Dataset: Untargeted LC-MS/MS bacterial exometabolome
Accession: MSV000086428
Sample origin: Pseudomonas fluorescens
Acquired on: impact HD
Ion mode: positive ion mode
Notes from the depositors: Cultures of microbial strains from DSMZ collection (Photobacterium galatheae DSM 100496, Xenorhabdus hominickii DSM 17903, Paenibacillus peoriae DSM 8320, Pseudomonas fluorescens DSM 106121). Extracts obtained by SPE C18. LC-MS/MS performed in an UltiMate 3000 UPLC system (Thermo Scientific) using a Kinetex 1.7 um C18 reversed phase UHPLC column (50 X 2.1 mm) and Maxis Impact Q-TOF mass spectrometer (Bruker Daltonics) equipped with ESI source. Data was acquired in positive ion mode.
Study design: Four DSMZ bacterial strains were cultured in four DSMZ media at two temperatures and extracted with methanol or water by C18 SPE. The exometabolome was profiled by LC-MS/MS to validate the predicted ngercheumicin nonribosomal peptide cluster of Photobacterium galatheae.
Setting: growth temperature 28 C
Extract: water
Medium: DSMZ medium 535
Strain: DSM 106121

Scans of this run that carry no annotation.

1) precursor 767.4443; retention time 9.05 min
102.0841 0.07; 263.0682 0.02; 377.2165 0.02; 519.2611 0.08; 685.4399 1.00; 686.4422 0.47; 687.4437 0.11; 765.4706 0.03.

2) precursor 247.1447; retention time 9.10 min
80.8985 0.12; 104.9488 0.07; 107.0170 0.11; 124.0481 1.00; 125.0485 0.11; 148.0502 0.26; 165.0826 0.13; 184.8615 0.09; 189.0829 0.05.

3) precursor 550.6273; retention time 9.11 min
104.9496 0.03; 123.0033 0.03; 132.9483 0.02; 148.8923 0.02; 162.0191 0.02; 184.8583 0.04; 193.9905 0.01; 195.0697 0.01; 209.0524 0.02; 235.1064 0.02; 245.0884 0.01; 298.3282 0.01; 298.3532 0.02; 299.3298 0.01; 307.2081 0.01; 311.1378 0.02; 325.1458 0.02; 371.1621 0.01; 550.6272 1.00.

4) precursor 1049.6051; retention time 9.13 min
1046.1113 0.05; 1046.5869 0.03; 1049.6049 1.00.

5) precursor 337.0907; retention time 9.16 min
90.9294 0.11; 104.9486 1.00; 171.0670 0.08; 172.9510 0.20; 175.0020 0.24; 176.0334 0.07; 184.8577 0.23; 186.9656 0.34; 235.1183 0.05; 279.1388 0.10; 335.2111 0.06; 337.0931 0.24.

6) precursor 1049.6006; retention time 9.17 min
271.9536 0.03; 649.9979 0.03; 1040.6052 0.03; 1049.5973 1.00.

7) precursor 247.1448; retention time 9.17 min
80.8975 0.06; 104.9472 0.06; 107.0177 0.04; 124.0472 1.00; 125.0496 0.04; 148.0522 0.31; 165.0828 0.17; 166.9765 0.07; 184.8584 0.15.

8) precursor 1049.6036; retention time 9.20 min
244.9359 0.05; 508.3151 0.03; 1049.6016 1.00.

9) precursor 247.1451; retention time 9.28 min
65.9797 0.02; 107.0170 0.13; 124.0478 1.00; 125.0509 0.07; 148.0525 0.24; 149.0533 0.03; 165.0817 0.05.

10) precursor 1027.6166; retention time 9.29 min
253.1344 0.15; 254.1351 0.06; 283.1143 0.05; 324.1763 0.39; 325.1804 0.12; 390.2276 0.05; 437.2697 0.41; 438.2797 0.06; 473.2643 0.08; 480.3107 0.05; 508.3087 1.00; 509.3085 0.31; 556.3094 0.22; 557.3129 0.04; 607.3804 0.57; 608.3877 0.19; 720.4683 0.15; 721.4753 0.10; 732.4534 0.05; 803.5018 0.09; 804.5155 0.08; 868.4907 0.13; 869.5073 0.05; 937.5209 0.60; 938.5198 0.24; 939.5184 0.05; 1003.6234 0.22; 1004.6325 0.07.

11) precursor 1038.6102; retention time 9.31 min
140.0306 0.05; 172.0790 0.07; 182.0880 0.04; 253.1329 0.20; 324.1788 0.38; 325.1824 0.19; 367.2191 0.08; 390.2281 0.05; 437.2659 0.46; 438.2668 0.15; 457.2408 0.05; 473.2680 0.06; 508.3082 1.00; 509.3145 0.21; 510.3220 0.05; 556.3042 0.08; 578.2972 0.06; 607.3780 0.40; 608.3955 0.09; 720.4693 0.17; 721.4662 0.12; 896.5292 0.06; 920.4955 0.04; 938.5137 0.09; 940.5189 0.05; 959.5046 0.13; 1003.6429 0.05; 1038.6110 0.63.

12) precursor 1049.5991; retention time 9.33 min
140.0331 0.07; 292.9266 0.05; 338.2004 0.05; 621.3923 0.05; 732.4538 0.06; 733.4742 0.08; 1045.6243 0.04; 1049.6022 1.00.

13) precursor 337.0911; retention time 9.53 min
90.9293 0.09; 104.9495 1.00; 116.9484 0.03; 122.9648 0.03; 150.9351 0.03; 172.9522 0.11; 175.0051 0.07; 176.0343 0.05; 186.9676 0.29; 254.9666 0.07; 292.9684 0.04; 337.0925 0.27.

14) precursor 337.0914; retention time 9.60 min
98.9305 0.36; 104.9493 0.24; 116.9435 0.22; 134.9553 0.07; 152.9734 0.08; 157.9399 0.07; 170.9489 0.08; 175.9504 0.06; 216.9250 0.10; 228.8678 0.06; 240.8613 0.06; 244.8822 0.09; 246.8826 0.28; 248.8762 0.11; 250.8742 0.06; 250.9499 0.10; 252.8723 0.13; 252.9501 0.10; 253.8809 0.09; 254.8766 0.06; 256.9420 0.14; 270.8883 0.11; 274.9524 0.37; 288.8975 0.35; 290.8957 0.11; 292.9677 1.00; 310.9021 0.08; 337.0915 0.52.

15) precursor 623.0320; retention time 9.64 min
125.9511 0.04; 289.9274 0.05; 331.9378 0.08; 351.9466 0.05; 353.9410 0.04; 393.9611 0.17; 413.9666 0.09; 415.9624 0.09; 455.9808 0.16; 457.9727 0.04; 475.9886 0.17; 477.9836 0.26; 540.0024 0.76; 541.0087 0.12; 558.0135 0.28; 559.0132 0.05; 623.0318 1.00.

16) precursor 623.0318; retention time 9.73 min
289.9241 0.05; 331.9399 0.08; 351.9471 0.07; 353.9422 0.04; 393.9588 0.14; 413.9717 0.10; 415.9629 0.12; 455.9785 0.15; 457.9755 0.05; 475.9871 0.21; 477.9832 0.30; 540.0031 0.86; 541.0052 0.09; 558.0160 0.30; 623.0317 1.00.

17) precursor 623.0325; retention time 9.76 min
269.9173 0.04; 289.9237 0.05; 291.9209 0.04; 329.9433 0.04; 331.9424 0.07; 351.9463 0.07; 393.9615 0.14; 413.9682 0.14; 415.9646 0.12; 455.9803 0.14; 457.9758 0.05; 475.9866 0.18; 477.9832 0.39; 540.0035 0.82; 541.0048 0.08; 558.0149 0.31; 623.0328 1.00.

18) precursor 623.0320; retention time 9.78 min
331.9390 0.07; 393.9620 0.15; 413.9678 0.09; 415.9623 0.10; 455.9833 0.13; 475.9881 0.17; 477.9845 0.34; 540.0021 0.83; 541.0025 0.08; 558.0154 0.28; 623.0320 1.00.

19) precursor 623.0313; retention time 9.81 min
289.9254 0.07; 291.9234 0.04; 331.9385 0.09; 351.9469 0.06; 353.9421 0.05; 393.9601 0.14; 413.9661 0.11; 415.9640 0.10; 455.9804 0.16; 457.9781 0.05; 475.9875 0.16; 477.9828 0.32; 540.0025 0.84; 541.0067 0.08; 558.0140 0.29; 623.0319 1.00.

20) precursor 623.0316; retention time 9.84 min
289.9247 0.04; 331.9390 0.06; 351.9479 0.09; 393.9599 0.18; 413.9677 0.10; 415.9648 0.11; 455.9799 0.14; 475.9885 0.16; 477.9845 0.34; 540.0033 0.79; 541.0060 0.08; 558.0133 0.27; 623.0323 1.00.
